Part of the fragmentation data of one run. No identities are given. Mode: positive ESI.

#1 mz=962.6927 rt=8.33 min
304.8613=66
305.1708=177
357.2773=61
375.7049=61
527.3091=139
528.3148=88
604.3900=81
621.4019=133
622.4189=86
663.4131=59
681.4071=999
682.4167=702
683.4154=158
749.8611=65

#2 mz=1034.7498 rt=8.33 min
253.1000=74
289.1301=75
293.9828=74
313.2723=77
346.0291=85
376.2646=77
376.3177=999
377.3192=265
379.2615=82
381.2143=123
527.3392=79
681.4107=268
682.4097=135
683.4138=82

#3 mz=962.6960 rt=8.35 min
226.9601=42
249.1823=38
299.2011=42
305.1674=46
450.2942=37
493.2690=46
527.3157=55
603.3836=46
621.3975=49
664.4378=42
681.4080=999
682.4108=354
683.4222=107
684.4150=38

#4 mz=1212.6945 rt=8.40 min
205.1969=45
272.2626=42
381.7457=41
552.9982=46
553.2537=999
554.2598=206
555.2540=147
621.3781=41
651.8463=41
681.4078=394
682.4165=180
683.4156=73
722.1779=39
978.2484=40

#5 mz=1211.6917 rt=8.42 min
380.2352=41
543.8826=42
553.2539=999
554.2582=391
555.2589=61
556.2486=46
557.3320=42
582.3773=44
590.3483=46
644.3792=41
681.4131=419
682.4122=255
682.5040=59
683.4050=57

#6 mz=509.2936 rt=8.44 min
183.9785=537
189.1077=649
216.0717=736
217.1789=562
226.0669=674
267.8418=562
365.1449=699
414.2988=712
445.1704=687
465.3011=999
465.9281=762
466.3019=574
482.3212=549
498.2423=549

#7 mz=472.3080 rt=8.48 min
123.1103=546
125.8373=407
185.0132=324
196.1376=463
202.1427=389
265.3072=342
274.9432=361
338.2837=398
346.9006=416
405.2578=426
427.4389=342
456.5130=351
469.4254=999
470.4139=361

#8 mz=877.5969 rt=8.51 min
155.1075=621
226.9572=712
310.2746=697
379.2472=621
400.2414=651
406.8099=636
463.3235=863
464.9099=621
578.2881=999
599.3967=726
608.3710=651
619.3670=621
715.9515=681
859.7582=712

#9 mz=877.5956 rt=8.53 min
128.1107=799
158.9657=586
210.1447=679
222.1547=639
258.8215=772
265.9135=586
309.2751=999
339.2756=573
362.9231=613
399.2194=586
466.5463=732
498.9882=586
504.5251=559
715.3339=653

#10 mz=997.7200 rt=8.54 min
339.2881=66
467.2920=60
468.2980=34
509.3163=45
527.3220=81
589.3587=53
603.3792=76
621.4000=73
622.3788=42
681.4113=999
681.5172=42
682.4149=489
683.4123=109
684.4261=43

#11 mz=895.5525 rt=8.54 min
187.1366=387
226.9563=620
230.0610=387
235.1226=491
276.0660=474
370.8751=413
448.3711=387
522.5941=534
576.3610=396
605.9583=431
684.3931=413
757.1484=474
769.4815=431
893.5757=999

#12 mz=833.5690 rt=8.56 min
125.0921=35
158.9731=32
179.1025=56
260.0716=35
281.1083=34
416.5127=36
458.2401=277
459.2401=55
501.2667=32
669.7066=31
829.6403=48
830.6023=32
831.3323=35
833.5601=999

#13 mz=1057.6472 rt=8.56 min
399.2099=999
400.2138=213
401.2077=124
681.4092=73
682.4197=40

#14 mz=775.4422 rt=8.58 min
399.2107=999
400.2138=285
401.2056=100
402.3343=91
463.2722=33

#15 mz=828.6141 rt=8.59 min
173.0768=303
226.9498=412
294.1499=327
309.2748=999
310.2747=539
346.1660=297
389.1039=381
399.2132=460
584.3295=291
610.8429=333
641.3068=327
736.7523=315
824.4157=351
828.6102=448

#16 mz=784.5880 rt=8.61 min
97.0642=150
133.0895=173
137.0399=160
263.1335=144
305.1711=173
307.2258=202
309.2810=999
310.2845=266
311.2751=150
402.3318=291
525.2351=208
583.8879=224
768.5536=186
784.5786=692

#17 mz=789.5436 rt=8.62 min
171.0693=9
171.1318=10
187.1177=9
193.1798=9
226.9519=15
309.2774=14
325.1698=8
326.8983=8
337.2669=9
405.2422=9
717.9986=9
760.1861=8
787.5292=9
789.5334=999

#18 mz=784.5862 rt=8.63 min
149.0264=269
164.0648=245
226.9518=403
309.2794=999
310.2807=307
339.2882=562
363.1927=245
371.1553=279
399.2115=259
407.8506=298
513.0955=259
681.4053=264
767.5659=274
784.5756=682

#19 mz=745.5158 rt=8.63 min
137.0981=34
263.1203=34
309.2871=37
339.2874=46
350.1545=36
402.3388=35
446.5487=34
465.3325=45
568.7279=36
619.3181=37
681.3999=43
693.3364=34
709.3607=97
745.5094=999

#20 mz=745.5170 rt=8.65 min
166.1207=8
178.1166=7
220.9225=7
226.9496=16
277.1783=8
310.2825=9
459.0966=8
463.2611=10
511.7977=9
709.3842=27
733.3094=8
741.5378=9
742.5430=9
745.5061=999

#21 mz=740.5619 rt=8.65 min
109.1001=146
133.0824=160
226.9468=191
273.2658=157
295.2227=157
309.2799=999
430.9125=148
463.2552=174
527.3574=166
551.6013=151
630.5117=143
723.5051=243
729.2730=143
740.5521=988

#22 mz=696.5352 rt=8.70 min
97.0660=82
221.1384=82
277.9374=97
309.2769=999
310.2811=479
311.2934=123
419.2171=124
420.2303=86
640.3138=95
652.3406=86
678.2163=86
679.4957=309
680.5024=97
696.5249=687

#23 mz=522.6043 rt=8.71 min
105.0676=440
233.1138=462
350.1168=451
361.2365=967
369.2631=558
386.8848=473
387.2619=473
402.6617=548
477.5854=429
519.3422=795
519.8425=548
520.3048=999
520.5737=924
520.6066=462

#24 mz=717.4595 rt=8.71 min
158.9681=152
174.9486=90
337.2481=79
372.2130=88
401.2054=94
411.1969=79
431.1518=86
461.3163=84
516.8840=82
685.0491=109
713.8174=88
714.5195=99
715.3496=94
717.4551=999

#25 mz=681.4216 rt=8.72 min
46.9147=119
269.2343=110
274.0923=110
309.2790=999
310.2826=176
355.2975=161
365.3020=138
441.3655=129
451.2755=116
462.7500=138
497.3584=119
679.4648=138
679.5021=121
681.4128=813

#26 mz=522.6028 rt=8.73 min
205.0835=415
251.1124=445
286.1026=435
339.2067=406
362.2374=435
377.1954=435
456.2909=415
474.5159=445
489.7844=435
498.2864=484
506.1540=474
508.2785=415
520.2959=919
520.3080=999

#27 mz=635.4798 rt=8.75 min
97.1190=69
144.9462=75
192.9530=82
276.1555=77
295.1955=99
302.2046=72
309.2780=999
310.2812=188
311.2865=69
335.1940=76
407.2800=70
571.4982=83
632.4302=85
633.4555=135

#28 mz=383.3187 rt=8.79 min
143.0858=90
159.1190=241
178.1087=90
237.0383=92
266.1053=96
286.3350=103
297.2474=88
345.1598=92
367.3432=111
380.3446=90
381.2935=94
381.3044=88
381.3174=163
383.3136=999

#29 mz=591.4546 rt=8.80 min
124.1148=85
158.9784=93
185.7780=86
217.9392=98
287.8289=85
292.3371=88
308.2590=85
309.2781=999
310.2797=161
311.2862=104
494.5884=83
499.1489=78
583.8442=93
589.3456=127

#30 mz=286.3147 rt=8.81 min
95.0842=188
102.0944=128
103.0741=160
122.0680=182
135.0968=163
181.9890=147
187.1505=144
207.0779=150
209.0731=128
236.1475=144
258.7771=147
264.1610=141
284.2971=999
284.3366=260

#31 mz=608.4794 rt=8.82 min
133.0824=107
177.1115=185
301.1237=113
309.2816=999
310.2811=688
311.2785=174
331.1664=160
353.3049=109
561.6217=111
591.4429=479
592.4551=199
593.4630=132
606.8414=126
608.4717=413

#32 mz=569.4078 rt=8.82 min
133.0849=23
158.9672=22
175.1253=22
183.1103=24
226.9462=53
243.0821=21
366.6830=23
381.2769=22
397.3764=25
437.1758=24
520.1888=24
567.3242=28
567.3834=40
569.4019=999

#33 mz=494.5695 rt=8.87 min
205.0296=57
226.9507=61
232.1278=62
242.2827=65
270.3123=64
288.9228=70
312.0867=55
352.7703=61
389.7250=60
421.0630=57
475.4099=70
477.0472=61
492.4356=57
494.5640=999

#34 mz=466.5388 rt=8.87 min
109.1023=88
168.0013=75
198.1324=70
242.2826=146
270.9583=75
287.9810=76
329.2453=70
345.1970=81
419.1581=71
420.1732=81
429.7447=81
432.7208=76
449.3206=71
466.5326=999

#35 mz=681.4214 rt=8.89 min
197.1326=28
237.1287=31
277.1956=32
450.2982=25
467.2863=24
468.2688=29
509.3143=25
527.3171=43
603.3841=83
604.3809=37
605.3699=27
621.3928=54
679.3740=25
681.4128=999

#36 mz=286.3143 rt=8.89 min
135.0507=32
151.8068=31
251.8831=35
284.2943=999

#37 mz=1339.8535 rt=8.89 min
144.9082=97
355.1821=110
527.3138=106
536.4745=101
583.9078=99
681.4083=999
682.4155=492
683.3938=148
683.4399=165
684.4099=126
684.4498=132
914.9064=99
1320.6179=112
1339.8580=240

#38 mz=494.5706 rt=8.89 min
209.1367=62
212.0827=51
229.1992=53
241.9079=62
242.2795=51
270.3234=54
273.3258=58
324.2846=58
364.7278=54
425.1286=51
451.3738=56
492.4009=60
492.4539=60
494.5667=999

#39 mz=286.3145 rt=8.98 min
105.0742=59
116.1069=75
133.0989=51
145.8971=75
163.1514=54
201.0484=60
215.1166=51
227.1070=51
247.2396=57
250.1458=57
252.9520=59
268.2976=56
284.2927=352
286.3109=999

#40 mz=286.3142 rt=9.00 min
116.1066=186
159.1190=202
162.8282=292
169.0139=218
243.9671=287
248.1974=191
271.0793=287
284.2921=999
284.3405=202

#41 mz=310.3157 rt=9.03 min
93.0725=62
97.1012=66
100.0741=63
111.0963=68
116.0763=69
123.1099=66
125.0987=65
141.0194=63
142.1395=65
188.1259=68
220.2187=74
293.2794=153
294.2860=65
310.3128=999

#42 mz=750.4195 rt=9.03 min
151.1130=89
527.3138=110
529.3168=87
621.3864=118
653.3113=100
681.4097=847
682.4124=372
683.4187=100
709.3817=999
710.3862=259
711.3785=228
711.9677=86
712.3578=97
712.4081=106

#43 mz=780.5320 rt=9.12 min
158.9629=43
184.8915=46
200.9627=45
216.9291=48
246.9379=48
275.1867=40
288.9292=67
332.3070=41
419.2911=55
450.2350=42
494.5500=60
713.4763=41
777.4426=53
780.5207=999

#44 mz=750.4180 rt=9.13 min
127.9889=77
301.2160=108
381.2251=107
461.3289=92
476.2374=78
518.3505=87
589.3279=116
681.4077=84
693.3560=99
709.3788=999
710.3815=460
711.3848=397
712.3845=169
746.5034=113

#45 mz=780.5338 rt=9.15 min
133.0983=91
173.1579=82
226.9518=114
243.1685=86
275.1375=86
288.9117=91
298.9030=101
341.0957=101
357.1452=82
372.1715=84
512.1124=103
577.8380=91
592.4586=105
780.5228=999

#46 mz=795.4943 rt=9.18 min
175.1356=76
226.9492=75
271.0691=81
305.1635=84
313.2227=84
356.9159=82
384.1924=79
418.8517=78
433.3945=75
436.1812=84
467.7334=78
582.3632=73
683.3797=113
795.4833=999

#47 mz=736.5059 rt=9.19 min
158.9635=30
200.1574=32
202.1700=34
228.9610=30
283.1751=31
313.1848=32
335.2965=30
494.5630=58
608.2595=32
625.7345=31
700.4142=32
731.9695=33
733.5215=31
736.4969=999

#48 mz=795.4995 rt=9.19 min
152.0692=928
155.0608=771
226.9538=754
305.1709=841
319.2436=999
385.2552=911
439.3324=806
441.4122=841
446.8311=788
537.3043=841
540.5245=893
550.2896=806
598.8768=806
779.5138=859

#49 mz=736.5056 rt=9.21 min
95.0164=17
160.9926=16
200.0872=18
200.1642=28
233.1876=17
277.2222=22
282.1749=16
310.3071=17
336.3107=19
458.2795=17
646.6014=17
733.4924=22
734.4949=23
736.4985=999

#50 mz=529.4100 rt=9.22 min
121.1048=90
170.0534=86
191.1360=84
215.0348=84
220.9336=119
251.0642=88
317.1245=105
385.1579=86
422.1588=90
425.2682=90
495.3067=111
526.3931=201
527.3888=115
529.4086=999

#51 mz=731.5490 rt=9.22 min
179.0666=172
186.0769=195
200.1643=999
201.1662=464
226.9483=195
288.9211=183
313.1393=176
330.0262=180
362.9218=187
423.3528=207
423.3792=207
424.4436=176
729.5242=183
731.5433=379

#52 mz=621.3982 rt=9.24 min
85.0675=64
132.9884=59
134.0681=62
177.0910=124
192.1204=64
310.3077=79
311.1594=79
312.3327=64
327.1945=73
351.1906=89
510.2953=60
529.3327=156
530.3246=106
621.3913=999

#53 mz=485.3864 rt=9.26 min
100.0735=97
116.9661=84
121.1310=90
123.1192=90
130.1578=84
141.0719=92
182.0374=97
243.2064=88
297.2031=84
335.1726=103
358.2000=86
371.1672=90
482.3547=96
485.3794=999

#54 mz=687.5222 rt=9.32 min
107.0866=209
200.1201=225
200.1644=999
226.9500=233
241.1490=209
253.1533=201
273.1831=250
353.2926=209
411.2691=201
544.3001=233
670.4931=659
684.4078=209
685.4395=463
687.5139=647

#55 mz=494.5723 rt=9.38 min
158.9630=34
186.1195=37
212.1370=40
265.2613=37
270.3191=45
288.9200=46
315.1875=32
398.1534=33
420.2700=52
431.3210=35
459.5524=37
473.3280=43
492.5537=40
494.5650=999

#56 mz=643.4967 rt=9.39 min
109.0985=226
163.1481=201
169.0084=192
200.1611=999
253.1978=226
306.2106=213
403.2481=201
445.1821=205
475.2958=289
500.8968=213
516.1149=230
517.7484=234
626.4669=468
641.3610=313

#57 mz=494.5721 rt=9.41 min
78.0605=554
135.0845=602
226.9480=999
270.3096=867
320.1371=566
338.7473=614
343.1648=614
358.3186=590
386.7428=602
421.1226=638
425.2942=758
457.8591=614
492.3227=614
492.4110=566

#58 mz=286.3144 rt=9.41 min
144.9552=455
147.9877=610
161.1279=411
181.1594=511
187.0815=444
190.0024=488
192.8970=400
244.2646=466
255.1485=610
284.2893=999

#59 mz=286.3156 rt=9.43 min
132.8478=67
135.9789=77
147.1246=81
149.0063=70
174.0962=56
199.9001=55
220.9424=70
239.0238=92
245.8784=103
284.2907=49
284.3288=94
286.3117=999

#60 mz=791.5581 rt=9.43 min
118.0983=792
158.9652=758
194.1179=827
216.9287=982
248.1274=844
251.2028=740
320.8618=999
430.3641=844
439.0713=965
472.3142=792
523.9105=740
693.9991=792
781.3275=792
788.5170=775

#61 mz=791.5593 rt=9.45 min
161.1283=618
170.0501=550
187.1472=606
205.0945=528
295.2359=516
299.1851=573
359.3222=584
427.9382=528
455.2023=561
457.3321=708
541.3558=528
673.3267=561
787.5280=999
788.4102=550

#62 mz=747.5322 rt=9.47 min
129.0519=66
243.0818=74
320.8582=74
360.7578=77
379.2118=69
385.3521=62
386.2551=91
410.2701=110
517.3144=64
709.3812=999
710.3943=317
711.3746=203
712.3883=97
743.4910=81

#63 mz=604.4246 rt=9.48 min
146.0625=34
200.1852=38
201.1645=44
241.2020=41
251.1880=37
253.1582=38
329.2375=34
403.2413=35
492.2827=54
509.3647=34
533.3248=37
558.3903=38
584.1275=41
604.4186=999

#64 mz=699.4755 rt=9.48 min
226.9528=186
233.1748=131
259.1675=129
263.0685=116
413.2620=114
415.2509=118
430.9196=114
491.2924=162
663.0798=129
664.4417=184
664.9306=134
696.4028=134
697.3997=296
699.4662=999

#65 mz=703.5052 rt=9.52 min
158.9697=38
226.9525=78
291.2185=34
292.6943=33
299.2510=32
315.1032=31
429.8226=33
430.9166=49
498.9005=48
522.3649=37
546.5880=33
666.5129=34
701.4587=42
703.4959=999

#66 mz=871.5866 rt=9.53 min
223.0992=805
232.1518=805
235.1452=760
242.9422=686
245.0843=820
309.2692=701
311.9492=671
428.3302=671
498.1753=760
580.3818=835
651.5180=686
778.5904=701
869.5352=731
869.6433=999

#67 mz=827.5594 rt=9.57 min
253.1443=366
409.0168=366
423.3239=678
440.2582=381
471.1068=427
489.3175=351
675.3590=358
699.4768=999
700.4925=816
701.5142=358
703.4448=435
824.5364=518
825.3054=427
825.5745=389

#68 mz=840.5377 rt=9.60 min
147.1223=95
179.0655=83
216.1452=82
226.9499=217
271.0029=77
437.3134=80
483.2812=85
495.4189=83
626.3698=77
651.3842=106
702.8649=105
815.9092=96
837.5802=118
840.5272=999

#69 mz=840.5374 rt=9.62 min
77.0074=362
135.1241=384
155.1097=362
217.1440=478
226.9531=999
358.3342=362
501.2260=376
566.8945=478
625.4008=688
626.3787=492
651.3967=941
833.7316=369
837.5732=463
838.5645=398

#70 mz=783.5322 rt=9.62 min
152.1054=87
187.1444=83
226.9529=119
301.1675=83
344.1058=90
364.9042=87
422.1638=199
521.4088=90
594.4068=85
611.0089=90
693.2402=88
760.3321=92
781.5471=83
783.5211=999

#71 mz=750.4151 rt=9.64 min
130.1573=59
233.1553=74
277.1804=60
313.2788=56
367.3112=80
408.3160=74
695.3440=100
709.3798=999
709.5865=58
710.3844=561
711.3797=479
712.3796=384
713.3940=59
747.5016=130

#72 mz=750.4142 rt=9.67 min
309.2760=54
409.2498=56
409.3142=44
472.1856=45
691.1935=44
694.3593=47
695.3483=52
696.3549=79
709.3788=999
710.3803=394
711.3784=419
712.3799=217
746.4667=48
750.4125=46

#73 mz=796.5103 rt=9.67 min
155.0876=42
169.1042=47
216.1400=48
218.1445=70
287.1298=44
367.3295=43
581.3624=179
582.3658=74
582.4156=45
607.3680=47
607.3936=52
608.3812=50
660.8005=43
796.5007=999

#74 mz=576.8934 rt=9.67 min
113.0960=121
213.1731=126
235.1306=131
239.2306=126
257.2069=121
286.8972=121
289.1466=121
385.1056=134
425.1352=118
558.3096=139
573.4297=308
574.4192=254
574.8898=134
576.8882=999

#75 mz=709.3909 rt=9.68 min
83.9896=73
135.0756=61
367.2465=63
367.3187=999
368.3200=295
382.2151=61
396.4516=77
491.8029=75
642.4355=61
654.8895=78
664.6892=63
670.3247=71
706.4717=71
707.4733=94

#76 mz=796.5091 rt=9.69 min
216.1402=93
217.1387=38
242.7933=37
415.0927=37
502.5646=40
519.3306=40
581.3678=98
582.3692=55
584.3679=49
607.3807=186
608.3874=70
792.5499=52
793.5527=57
796.4977=999

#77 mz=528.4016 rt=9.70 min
182.1015=161
223.1021=176
243.1128=161
243.1531=165
267.1710=157
349.9084=161
427.8400=183
436.3206=165
498.6061=157
525.2981=157
525.3708=344
525.5988=157
526.6238=161
528.3942=999

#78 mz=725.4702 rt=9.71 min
137.0942=812
179.0208=746
213.1326=692
279.1566=653
299.2784=666
318.1770=666
343.0182=666
377.1952=639
538.3462=666
584.3005=706
621.2805=639
691.4139=732
722.4290=786
723.4391=999

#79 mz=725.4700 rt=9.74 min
128.9545=612
160.0790=649
226.9530=999
252.0842=637
309.2059=599
507.2774=574
540.8465=687
576.3889=762
576.8859=624
677.3660=612
713.5031=624
721.4523=899
722.5143=899
723.4431=824

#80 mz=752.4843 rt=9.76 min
216.1409=24
217.1445=21
218.1384=32
537.3425=177
538.3439=60
539.3436=30
563.3534=190
564.3550=46
709.3785=182
710.3802=85
711.3763=105
712.3790=39
713.3926=20
752.4738=999

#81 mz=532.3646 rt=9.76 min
133.0820=79
136.0744=101
148.1164=90
229.1109=83
282.3075=77
329.2446=106
366.2670=86
396.2496=121
516.4767=83
521.8917=79
521.9380=113
522.3597=81
530.3903=85
532.3570=999

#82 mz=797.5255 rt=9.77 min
203.1384=67
211.0399=67
293.9381=75
356.1830=68
453.3616=68
459.3822=75
461.3547=71
501.3647=64
515.9070=65
709.5327=90
751.7361=70
793.5122=86
794.4816=81
797.5181=999

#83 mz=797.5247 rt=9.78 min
165.1603=63
297.2405=79
311.1906=91
423.2873=72
431.2723=78
444.2848=72
505.3217=89
583.3874=63
605.3124=67
618.3132=70
625.3508=72
657.4907=63
793.5364=119
797.5197=999

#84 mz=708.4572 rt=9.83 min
216.1400=34
217.1439=17
413.2631=13
493.3127=388
494.3182=93
495.3179=49
519.3307=292
520.3329=107
521.3363=29
648.4394=12
708.4482=999

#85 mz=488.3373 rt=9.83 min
107.9659=643
197.1444=725
223.9501=725
239.1786=958
291.1935=821
292.2011=616
401.2898=999
413.2724=657
447.0784=725
477.3335=753
481.2810=657
485.3419=657
486.2561=643
486.3561=725

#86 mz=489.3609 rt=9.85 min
111.1133=35
172.1331=51
177.1141=37
198.0678=33
231.1584=39
271.1776=35
291.1934=76
292.2026=38
401.3012=59
402.2971=60
425.3285=35
487.3291=57
487.3611=49
489.3559=999

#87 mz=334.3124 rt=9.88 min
124.8832=49
147.1205=63
150.9691=45
179.1489=54
200.8534=52
223.8254=59
247.1828=52
255.2547=53
281.9271=52
289.9093=48
308.9024=54
317.1134=49
332.3208=53
334.3102=999

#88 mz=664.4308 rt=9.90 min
132.1476=50
185.9247=41
217.1507=41
351.2917=40
363.9218=38
449.2877=307
450.2922=73
475.3019=225
476.3102=69
604.3945=43
610.8392=41
620.5081=41
662.4573=64
664.4227=999

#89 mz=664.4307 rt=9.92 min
153.0573=17
156.0759=22
199.0957=16
211.1075=17
216.1436=25
449.2882=493
450.2910=113
451.2898=22
453.2779=19
475.3027=282
476.3058=97
477.2985=21
477.3285=19
664.4215=999

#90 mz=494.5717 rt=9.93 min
51.0424=31
119.0198=23
167.0122=24
188.1947=26
226.9503=40
242.2871=25
243.2900=45
270.3148=66
291.1814=31
373.2943=23
400.9590=24
410.8749=25
479.8899=25
494.5651=999

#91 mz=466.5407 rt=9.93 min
214.2560=67
216.9239=54
242.2870=62
285.1745=54
354.0235=51
380.3642=54
383.1016=52
397.2300=48
410.8668=50
421.3325=54
421.8597=56
463.3542=64
464.3555=68
466.5350=999

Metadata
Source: Cyanobacteria
Instrument: maXis
Method: maXis instrument
Project: Cyanobacterial collection Plate31
Accession: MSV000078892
